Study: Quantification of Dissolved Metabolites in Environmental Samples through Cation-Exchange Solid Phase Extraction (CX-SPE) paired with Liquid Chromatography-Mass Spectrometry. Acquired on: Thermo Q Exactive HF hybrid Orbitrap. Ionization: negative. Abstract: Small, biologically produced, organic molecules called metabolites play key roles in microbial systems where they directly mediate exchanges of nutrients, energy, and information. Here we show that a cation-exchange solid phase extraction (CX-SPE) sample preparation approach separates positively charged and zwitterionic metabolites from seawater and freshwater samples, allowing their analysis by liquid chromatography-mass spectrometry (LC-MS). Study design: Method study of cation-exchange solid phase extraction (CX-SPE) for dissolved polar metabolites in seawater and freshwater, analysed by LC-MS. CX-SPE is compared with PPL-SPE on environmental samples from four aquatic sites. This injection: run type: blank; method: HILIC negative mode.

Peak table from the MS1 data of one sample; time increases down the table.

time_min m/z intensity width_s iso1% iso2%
1.52 304.787 7.7e4 9 - -
1.52 294.844 6.0e4 7 - -
1.52 94.992 4.2e4 10 - -
1.54 173.118 7.9e4 9 - -
1.54 329.999 5.2e4 5 - -
1.54 227.038 4.6e4 6 - -
1.54 139.937 4.2e4 25 - -
1.54 121.059 3.6e4 9 - -
1.56 221.082 1.7e5 6 - -
1.56 331.997 5.2e4 5 - -
1.57 344.741 2.5e5 9 - -
1.57 350.735 2.2e5 9 - -
1.57 177.092 9.6e4 6 - -
1.57 199.134 6.9e4 9 - -
1.57 61.010 4.0e4 10 - -
1.59 238.109 2.3e5 455 - -
1.59 61.027 7.5e4 55 - -
1.59 322.857 6.1e4 12 - -
1.59 201.113 6.0e4 15 - -
1.59 308.842 4.0e4 8 - -
1.59 126.904 3.5e4 10 - -
1.60 227.129 1.0e5 8 - -
1.60 183.004 7.7e4 9 - -
1.60 336.854 5.8e4 4 - -
1.60 223.029 4.2e4 22 - -
1.62 211.134 5.0e4 9 - -
1.62 304.846 4.0e4 8 - -
1.64 177.055 2.2e5 7 - -
1.64 231.003 1.7e5 6 - -
1.64 233.000 1.6e5 6 - -
1.64 195.102 7.6e4 6 - -
1.64 167.071 4.9e4 15 - -
1.65 163.076 5.6e4 15 - -
1.65 241.072 4.1e4 10 - -
1.65 228.205 3.6e4 9 - -
1.67 185.118 1.9e5 7 - -
1.67 89.013 1.6e5 25 - -
1.67 381.204 1.2e5 125 - -
1.67 212.132 1.2e5 24 - -
1.67 200.094 1.1e5 31 - -
1.67 251.093 1.1e5 5 - -
1.67 212.016 7.6e4 12 - -
1.67 227.105 7.4e4 20 - -
1.67 243.100 7.3e4 15 - -
1.67 147.030 7.2e4 10 - -
1.67 146.054 6.1e4 9 - -
1.67 176.057 5.9e4 12 - -
1.67 318.862 5.7e4 12 - -
1.67 108.045 4.4e4 8 - -
1.67 135.035 3.5e4 45 - -
1.67 125.096 3.5e4 11 - -
1.68 90.009 2.5e5 24 - -
1.68 242.176 1.9e5 14 - -
1.68 213.023 1.7e5 5 - -
1.68 141.000 1.7e5 86 - -
1.68 356.759 1.4e5 7 - -
1.68 239.140 1.3e5 246 - -
1.68 358.757 1.3e5 6 - -
1.68 320.859 1.2e5 11 - -
1.68 183.067 1.1e5 33 - -
1.68 153.055 8.2e4 5 - -
1.68 312.770 8.0e4 6 - -
1.68 153.091 7.6e4 19 - -
1.68 237.090 7.4e4 6 - -
1.68 207.066 5.8e4 8 - -
1.68 61.998 5.7e4 7 - -
1.70 223.061 2.4e5 7 - -
1.70 93.008 2.0e5 15 - -
1.70 116.024 1.7e5 11 - -
1.70 132.867 1.0e5 93 - -
1.70 191.071 6.6e4 8 - -
1.70 277.072 5.7e4 8 - -
1.70 155.107 5.5e4 23 - -
1.70 257.240 5.3e4 43 - -
1.70 250.072 5.0e4 12 - -
1.70 93.019 4.4e4 16 - -
1.71 65.997 2.7e5 14 - -
1.71 108.056 2.5e5 12 - -
1.71 162.067 2.2e5 25 - -
1.71 228.933 2.1e5 7 - -
1.71 177.078 1.9e5 12 - -
1.71 96.056 1.8e5 41 - -
1.71 67.029 1.6e5 11 - -
1.71 123.067 1.3e5 9 - -
1.71 160.062 1.0e5 8 - -
1.71 79.029 1.0e5 9 - -
1.71 137.046 9.5e4 5 - -
1.71 104.024 9.0e4 5 - -
1.71 138.030 7.7e4 11 - -
1.71 149.009 6.8e4 8 - -
1.71 121.059 6.0e4 7 - -
1.71 112.051 5.6e4 5 - -
1.71 112.039 5.3e4 5 - -
1.71 150.030 5.2e4 28 - -
1.71 125.071 4.7e4 14 - -
1.71 103.029 4.5e4 12 - -
1.71 103.039 3.8e4 15 - -
1.71 63.961 3.5e4 16 - -
1.73 153.022 1.7e5 6 - -
1.73 137.035 1.2e5 23 - -
1.73 242.949 1.1e5 7 - -
1.73 159.102 8.5e4 11 - -
1.73 213.113 6.8e4 13 - -
1.73 109.051 6.4e4 8 - -
1.73 227.144 5.6e4 12 - -
1.73 260.130 4.2e4 25 - -
1.75 226.935 2.5e5 7 - -
1.75 240.951 1.1e5 7 - -
1.75 258.922 4.7e4 48 - -
1.75 269.249 4.5e4 13 - -
1.75 215.083 3.7e4 15 - -
1.75 134.046 3.6e4 14 - -
1.76 69.008 1.5e5 13 - -
1.76 145.086 1.2e5 7 - -
1.76 76.987 1.1e5 10 - -
1.76 155.071 9.7e4 11 - -
1.76 94.004 6.2e4 9 - -
1.76 76.003 6.1e4 12 - -
1.76 248.080 4.7e4 6 - -
1.76 256.946 4.3e4 5 - -
1.76 101.035 4.3e4 9 - -
1.78 185.027 2.0e5 8 - -
1.78 167.053 9.7e4 7 - -
1.78 254.104 5.5e4 14 - -
1.78 286.912 5.3e4 13 - -
1.78 305.082 4.9e4 14 - -
1.78 255.034 4.7e4 5 - -
1.78 208.043 4.0e4 13 - -
1.78 165.091 3.7e4 8 - -
1.78 82.960 3.5e4 25 - -
1.79 195.066 5.8e4 34 - -
1.79 258.944 4.1e4 7 - -
1.81 149.046 2.1e5 14 - -
1.81 202.073 1.4e5 25 - -
1.81 152.046 1.2e5 11 - -
1.81 94.029 1.2e5 22 - -
1.81 187.073 6.4e4 7 - -
1.81 231.124 4.7e4 6 - -
1.81 192.089 4.6e4 14 - -
1.81 131.043 4.5e4 12 - -
1.81 175.098 3.7e4 20 - -
1.82 179.071 1.6e5 7 - -
1.84 112.985 2.6e5 7 - -
1.84 185.064 2.3e5 8 - -
1.84 228.160 8.6e4 7 - -
1.84 152.035 8.4e4 7 - -
1.84 182.046 7.0e4 9 - -
1.84 207.012 6.2e4 5 - -
1.84 227.139 5.6e4 7 - -
1.84 182.082 5.3e4 11 - -
1.84 68.995 3.7e4 5 - -
1.85 213.964 2.8e5 7 - -
1.85 169.123 8.1e4 14 - -
1.85 139.076 6.2e4 29 - -
1.85 205.050 5.8e4 22 - -
1.85 225.077 5.5e4 28 - -
1.85 115.050 4.2e4 19 - -
1.87 211.061 1.3e5 7 - -
1.87 153.055 9.9e4 6 - -
1.87 197.082 7.5e4 28 - -
1.87 170.027 4.3e4 21 - -
1.87 151.076 3.6e4 22 - -
1.89 61.001 2.6e5 11 - -
1.89 61.017 2.4e5 8 - -
1.89 159.084 6.2e4 9 - -
1.89 111.044 6.0e4 11 - -
1.89 212.236 5.7e4 16 - -
1.89 241.085 4.9e4 10 - -
1.89 226.181 4.5e4 35 - -
1.89 224.878 4.4e4 5 - -
1.89 285.271 4.1e4 32 - -
1.90 118.903 2.3e5 6 - -
1.90 116.906 2.2e5 6 - -
1.90 154.087 1.5e5 131 - -
1.90 165.055 8.1e4 7 - -
1.90 120.900 8.0e4 5 - -
1.90 212.018 7.2e4 41 - -
1.90 134.864 7.0e4 59 - -
1.90 187.133 6.5e4 14 - -
1.90 141.091 5.8e4 9 - -
1.90 211.097 4.8e4 21 - -
1.90 177.055 4.8e4 6 - -
1.90 147.056 4.6e4 16 - -
1.90 269.104 4.3e4 26 - -
1.90 166.014 4.2e4 55 - -
1.90 126.030 4.1e4 12 - -
1.90 91.980 3.8e4 26 - -
1.92 266.830 1.7e5 8 - -
1.92 155.035 8.0e4 12 - -
1.92 169.052 6.0e4 28 - -
1.92 191.057 6.0e4 29 - -
1.92 229.084 5.1e4 22 - -
1.92 193.087 5.1e4 5 - -
1.92 162.893 3.7e4 5 - -
1.92 222.880 3.6e4 5 - -
1.92 255.100 3.5e4 27 - -
1.93 270.826 1.5e5 7 - -
1.93 296.143 8.5e4 10 - -
1.93 300.171 6.2e4 10 - -
1.93 205.073 6.0e4 8 - -
1.93 239.093 5.8e4 43 - -
1.93 241.218 5.5e4 29 - -
1.93 193.073 5.2e4 44 - -
1.93 229.072 3.8e4 24 - -
1.93 215.082 3.8e4 8 - -
1.93 250.145 3.7e4 15 - -
1.95 149.076 2.1e5 4 - -
1.95 69.008 1.3e5 6 - -
1.95 164.065 5.8e4 25 - -
1.96 129.055 1.5e5 7 - -
1.96 243.124 1.2e5 7 - -
1.96 174.067 7.4e4 25 - -
1.96 61.036 5.7e4 7 - -
1.96 101.035 4.5e4 15 - -
1.96 63.961 4.2e4 7 - -
1.96 171.831 3.9e4 67 - -
1.96 123.044 3.6e4 10 - -
1.98 116.934 1.8e5 60 - -
1.98 281.161 9.7e4 8 - -
1.98 180.033 8.2e4 5 - -
1.98 183.029 4.5e4 8 - -
1.99 159.102 1.2e5 8 - -
1.99 168.030 8.3e4 8 - -
1.99 215.002 6.2e4 6 - -
1.99 192.060 5.0e4 11 - -
1.99 260.130 4.3e4 10 - -
1.99 150.083 3.9e4 6 - -
1.99 273.077 3.9e4 15 - -
2.01 151.062 8.4e4 11 - -
2.01 230.105 6.6e4 52 - -
2.01 227.132 6.2e4 15 - -
2.01 122.054 3.7e4 12 - -
2.01 231.088 3.5e4 8 - -
2.03 171.012 2.6e5 7 - -
2.03 206.163 9.4e4 118 - -
2.03 146.024 8.9e4 16 - -
2.03 133.065 6.7e4 30 - -
2.03 169.066 5.9e4 5 - -
2.03 147.044 5.1e4 11 - -
2.03 111.008 4.2e4 19 - -
2.03 147.064 3.5e4 7 - -
2.04 214.145 1.4e5 5 - -
2.04 131.070 1.0e5 8 - -
2.04 150.049 1.0e5 7 - -
2.04 181.086 9.9e4 8 - -
2.04 237.134 8.9e4 6 - -
2.04 383.193 6.0e4 7 - -
2.04 200.002 5.5e4 4 - -
2.06 163.039 1.8e5 6 - -
2.06 167.053 1.2e5 21 - -
2.06 152.071 6.5e4 27 - -
2.06 137.076 5.3e4 6 - -
2.06 379.138 4.3e4 23 - -
2.07 125.060 1.5e5 5 - -
2.07 173.118 1.2e5 8 - -
2.07 181.991 1.0e5 6 - -
2.09 135.044 1.5e5 11 - -
2.09 248.080 5.0e4 8 - -
2.12 149.024 1.9e5 8 - -
2.12 141.018 9.6e4 6 - -
2.12 107.037 8.0e4 12 - -
2.12 61.027 7.3e4 33 - -
2.12 200.057 5.5e4 42 - -
2.12 176.082 5.5e4 52 - -
2.12 201.089 5.3e4 18 - -
2.12 61.036 4.9e4 7 - -
2.12 300.980 4.5e4 19 - -
2.12 146.046 4.4e4 7 - -
2.14 244.964 5.9e4 6 - -
2.14 100.960 5.5e4 9 - -
2.14 242.966 5.5e4 8 - -
2.14 158.016 3.8e4 8 - -
2.15 151.039 2.3e5 8 - -
2.15 172.097 1.1e5 6 - -
2.15 136.016 1.0e5 6 - -
2.15 471.944 6.5e4 55 - -
2.15 176.057 4.7e4 19 - -
2.15 61.011 4.0e4 7 - -
2.15 223.073 3.9e4 28 - -
2.15 160.070 3.9e4 20 - -
2.15 178.073 3.8e4 12 - -
2.17 205.108 4.7e4 7 - -
2.18 339.167 1.2e5 7 - -
2.18 261.135 1.1e5 7 - -
2.18 141.091 4.6e4 8 - -
2.18 386.183 4.0e4 25 - -
2.18 192.932 3.8e4 5 - -
2.18 152.082 3.6e4 8 - -
2.20 174.108 1.4e5 6 - -
2.20 152.098 7.7e4 4 - -
2.20 179.034 6.3e4 5 - -
2.21 61.115 1.3e5 9 - -
2.21 149.000 9.6e4 5 - -
2.21 227.127 6.0e4 15 - -
2.21 229.050 5.3e4 7 - -
2.21 247.061 3.6e4 6 - -
2.23 74.990 1.9e5 5 - -
2.23 103.075 9.7e4 5 - -
2.23 92.021 7.9e4 4 - -
2.23 134.864 6.6e4 17 - -
2.23 241.120 5.9e4 7 - -
2.23 93.018 4.8e4 6 - -
2.23 211.074 4.8e4 22 - -
2.23 254.104 4.6e4 11 - -
2.25 200.129 9.1e4 4 - -
2.25 113.060 8.0e4 7 - -
2.25 224.093 8.0e4 23 - -
2.25 127.039 7.9e4 6 - -
2.25 233.103 7.1e4 4 - -
2.25 97.065 7.0e4 5 - -
2.25 150.055 5.3e4 4 - -
2.25 108.045 5.2e4 29 - -
2.25 195.066 4.8e4 6 - -
2.26 127.076 2.1e5 4 - -
2.26 187.097 1.9e5 5 - -
2.26 201.077 1.4e5 15 - -
2.26 312.171 1.4e5 5 - -
2.26 170.082 1.3e5 5 - -
2.26 111.008 1.1e5 5 - -
2.26 227.093 1.0e5 59 - -
2.26 113.023 1.0e5 7 - -
2.26 215.092 1.0e5 7 - -
2.26 185.045 9.5e4 7 - -
2.26 201.113 8.9e4 5 - -
2.26 203.093 8.5e4 6 - -
2.26 231.088 5.5e4 7 - -
2.26 227.124 5.0e4 6 - -
2.26 141.055 4.8e4 14 - -
2.26 211.097 4.6e4 15 - -
2.26 203.057 4.0e4 11 - -
2.26 239.093 3.7e4 5 - -
2.28 117.055 1.9e5 5 - -
2.28 143.034 1.3e5 14 - -
2.28 243.088 5.8e4 22 - -
2.28 103.039 4.7e4 22 - -
2.28 99.008 4.2e4 25 - -
2.28 159.030 4.1e4 31 - -
2.28 178.062 3.7e4 8 - -
2.28 122.024 3.7e4 29 - -
2.29 119.034 9.1e4 12 - -
2.29 99.044 6.2e4 10 - -
2.29 178.054 5.9e4 43 - -
2.31 122.035 2.2e5 13 - -
2.31 355.099 1.4e5 264 - -
2.31 420.171 8.3e4 13 - -
2.31 257.940 4.9e4 11 - -
2.31 96.969 4.8e4 85 - -
2.31 503.208 4.3e4 15 - -
2.31 116.959 4.0e4 34 - -
2.32 61.116 1.3e5 6 - -
2.32 156.066 7.6e4 19 - -
2.35 94.992 7.4e4 14 - -
2.35 300.980 5.4e4 12 - -
2.35 421.169 4.1e4 32 - -
2.37 79.956 2.0e5 108 - -
2.37 227.120 4.6e4 10 - -
2.37 108.995 3.5e4 10 - -
2.39 101.023 7.5e4 52 - -
2.40 164.035 6.0e4 51 - -
2.40 112.051 3.6e4 19 - -
2.42 167.053 1.3e5 18 - -
2.43 61.017 2.4e5 16 - -
2.45 66.009 2.7e5 9 - -
2.45 108.019 1.5e5 7 - -
2.45 140.071 1.1e5 37 - -
2.45 84.019 8.8e4 26 - -
2.45 152.046 8.3e4 6 - -
2.45 76.003 8.1e4 7 - -
2.45 94.040 7.6e4 3 - -
2.45 115.014 4.9e4 9 - -
2.45 212.236 4.9e4 34 - -
2.45 126.030 4.8e4 19 - -
2.45 176.057 3.6e4 32 - -
2.46 93.018 4.8e4 29 - -
2.46 201.089 3.6e4 7 - -
2.48 310.131 3.6e4 16 - -
2.50 114.935 2.3e5 7 - -
2.50 120.019 7.0e4 8 - -
2.50 207.088 6.7e4 17 - -
2.50 227.116 5.9e4 7 - -
2.50 229.085 5.2e4 12 - -
2.50 101.035 5.1e4 30 - -
2.50 158.016 4.0e4 20 - -
2.50 63.961 3.9e4 8 - -
2.50 215.068 3.4e4 18 - -
2.51 90.009 2.0e5 11 - -
2.51 61.998 6.7e4 47 - -
2.51 82.960 3.9e4 22 - -
2.53 112.998 9.9e4 21 - -
2.54 114.935 2.3e5 4 - -
2.56 167.053 1.2e5 7 - -
2.56 248.080 4.1e4 11 - -
2.57 61.002 1.3e5 8 - -
2.57 94.962 3.9e4 56 - -
2.57 126.986 3.8e4 10 - -
2.57 168.030 3.5e4 40 - -
2.59 108.019 1.6e5 8 - -
2.59 154.061 4.4e4 19 - -
2.59 116.034 3.9e4 22 - -
2.59 187.073 3.6e4 15 - -
